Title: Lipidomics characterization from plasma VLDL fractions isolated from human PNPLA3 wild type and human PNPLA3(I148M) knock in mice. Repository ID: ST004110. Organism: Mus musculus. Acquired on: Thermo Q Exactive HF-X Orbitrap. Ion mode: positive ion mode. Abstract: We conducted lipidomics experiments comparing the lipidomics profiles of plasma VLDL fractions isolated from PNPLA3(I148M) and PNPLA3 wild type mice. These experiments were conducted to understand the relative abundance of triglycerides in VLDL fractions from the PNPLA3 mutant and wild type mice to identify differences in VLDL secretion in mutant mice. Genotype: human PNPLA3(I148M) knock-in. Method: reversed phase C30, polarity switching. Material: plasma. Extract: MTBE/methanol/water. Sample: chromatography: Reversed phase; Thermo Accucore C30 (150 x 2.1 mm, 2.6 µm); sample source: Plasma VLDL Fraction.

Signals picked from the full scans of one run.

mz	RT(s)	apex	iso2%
283.1756	742	3.1e5	-
241.2021	742	3.0e5	-
689.6430	742	3.0e5	-
571.4618	742	2.8e5	-
223.1552	743	6.4e5	-
718.6463	743	6.2e5	-
721.5859	743	5.5e5	-
290.2688	743	5.2e5	-
408.3682	743	4.8e5	-
244.1907	743	4.2e5	-
237.1709	743	4.1e5	-
315.1772	743	3.9e5	-
778.5755	743	3.8e5	-
549.5357	743	3.7e5	-
311.1441	743	3.3e5	-
299.1099	743	3.2e5	-
875.7568	743	3.1e5	-
213.1961	743	3.1e5	-
241.0697	743	2.2e5	-
577.5670	743	1.9e5	-
613.5196	744	6.3e5	-
353.1544	744	6.2e5	-
683.6567	744	6.2e5	-
209.1012	744	6.1e5	-
360.3237	744	5.9e5	-
346.3330	744	5.4e5	-
237.0959	744	5.4e5	-
265.0906	744	5.2e5	-
381.1494	744	5.0e5	-
206.1033	744	4.7e5	-
269.0646	744	4.6e5	-
227.1139	744	4.4e5	-
772.5771	744	4.2e5	-
255.1564	744	4.1e5	-
211.1328	744	3.9e5	-
873.5500	744	3.7e5	-
661.5285	744	3.7e5	-
207.1239	744	3.4e5	-
331.1721	744	3.4e5	-
746.5620	744	3.1e5	-
223.1176	744	3.0e5	-
680.5777	744	2.9e5	-
325.1980	744	2.8e5	-
337.1598	744	2.2e5	-
498.4001	744	2.1e5	-
226.1297	744	1.9e5	-
657.5930	745	9.7e5	-
327.2504	745	7.5e5	-
770.6912	745	6.4e5	-
251.1114	745	6.4e5	-
283.0801	745	6.0e5	-
339.1388	745	5.7e5	-
273.1669	745	4.9e5	-
474.3904	745	4.2e5	-
275.1231	745	4.1e5	-
406.3293	745	3.6e5	-
796.5838	745	3.6e5	-
281.1221	745	3.3e5	-
319.1725	745	3.2e5	-
279.2178	745	3.2e5	-
336.3106	745	3.1e5	-
205.1294	745	2.9e5	-
241.1658	745	2.7e5	-
266.1473	745	2.6e5	-
217.1046	745	5.9e5	-
386.3780	745	5.5e5	-
299.1824	745	4.6e5	-
761.6891	745	3.9e5	-
362.1512	745	3.1e5	-
754.7233	745	3.1e5	-
233.0785	745	2.7e5	-
406.2931	745	1.8e5	-
734.5138	746	6.8e5	-
759.6700	746	6.6e5	-
250.1776	746	6.0e5	-
424.3633	746	5.9e5	-
218.1328	746	4.9e5	-
211.1917	746	4.8e5	-
517.2564	746	4.2e5	-
413.2661	746	4.2e5	-
355.2819	746	3.3e5	-
285.1671	746	3.1e5	-
221.1396	746	2.6e5	-
339.1771	746	2.5e5	-
230.2479	746	2.5e5	-
785.6874	746	2.3e5	-
415.2111	746	2.3e5	-
323.1451	746	1.5e5	-
610.1848	747	7.5e5	31
274.2739	747	6.8e5	-
741.5550	747	5.4e5	-
209.1396	747	4.4e5	-
709.6915	747	3.6e5	-
395.3516	747	3.6e5	-
377.3258	747	3.5e5	-
786.6861	747	3.5e5	-
477.4782	747	3.4e5	-
672.5253	747	2.9e5	-
267.1815	747	2.9e5	-
763.5362	747	2.8e5	-
333.2997	747	2.8e5	-
327.1776	747	2.2e5	-
269.1721	747	2.2e5	-
227.1866	747	2.0e5	-
229.1546	747	1.9e5	-
818.6064	747	1.6e5	-
343.1726	748	9.0e5	-
337.1043	748	7.3e5	-
699.6044	748	6.3e5	-
743.6769	748	6.1e5	-
204.0979	748	5.7e5	-
493.4730	748	4.9e5	-
376.3184	748	4.5e5	-
226.1743	748	4.4e5	-
679.5757	748	4.4e5	-
285.1307	748	4.3e5	-
215.1502	748	4.3e5	-
380.3368	748	4.2e5	-
365.1360	748	4.0e5	-
227.1502	748	3.8e5	-
814.7154	748	3.7e5	-
710.6168	748	3.3e5	-
749.7239	748	2.8e5	-
795.5708	748	2.7e5	-
339.3450	748	2.6e5	-
251.1863	748	2.5e5	-
203.1389	748	2.5e5	-
232.1122	748	2.4e5	-
294.1548	748	1.6e5	-
240.1453	748	1.6e5	-
408.3084	749	9.5e5	-
754.5360	749	6.7e5	-
748.5282	749	5.3e5	-
392.3133	749	4.1e5	-
323.2985	749	3.1e5	-
393.3203	749	2.9e5	-
725.6889	749	2.9e5	-
344.2277	749	2.5e5	-
374.3029	749	2.2e5	-
259.1401	749	1.7e5	-
623.5024	750	3.6e5	-
303.1796	750	2.2e5	-
260.1353	750	1.9e5	-
786.5046	751	9.5e5	-
360.1801	751	3.0e5	-
454.3741	752	4.9e5	-
781.5574	752	4.5e5	-
615.4872	752	2.7e5	-
806.0579	753	3.8e5	-
430.3802	753	5.2e5	-
279.2541	753	4.9e5	-
787.5815	753	4.3e5	-
600.4684	753	4.1e5	-
872.5387	754	8.1e5	-
826.6069	754	7.2e5	-
209.1538	754	2.7e5	-
782.3899	755	6.9e5	-
866.5217	755	5.3e5	-
1192.8276	756	6.6e5	-
1195.3315	756	6.2e5	-
301.4881	756	3.4e5	-
836.0361	756	2.8e5	-
1184.3423	757	9.4e5	-
827.6090	757	6.1e5	-
792.5879	757	4.3e5	-
208.0393	757	3.3e5	-
261.0657	759	2.8e5	-
766.5740	759	4.3e5	-
498.3997	759	3.4e5	-
208.1193	759	2.7e5	-
540.4474	760	4.0e5	-
1197.8516	760	3.9e5	-
223.1550	760	3.1e5	-
439.3826	760	2.6e5	-
202.3981	761	5.4e5	-
817.5587	761	4.9e5	-
584.4739	761	4.4e5	-
667.6124	761	4.4e5	-
683.6564	761	4.3e5	-
729.6586	761	4.2e5	-
846.5408	761	3.3e5	-
253.1657	761	3.2e5	-
700.6040	761	3.2e5	-
214.2164	761	3.1e5	-
746.5611	761	2.7e5	-
284.2946	761	2.7e5	-
628.4992	761	2.6e5	-
229.1992	761	2.3e5	-
331.1721	761	2.3e5	-
209.1029	761	2.0e5	-
745.6567	762	7.0e5	-
202.3925	762	6.5e5	-
521.5043	762	4.5e5	-
352.3210	762	4.0e5	-
704.6321	762	3.6e5	-
452.3947	762	3.6e5	-
215.1137	762	3.3e5	-
408.3679	762	3.2e5	-
343.1725	762	3.1e5	-
244.1907	762	2.9e5	-
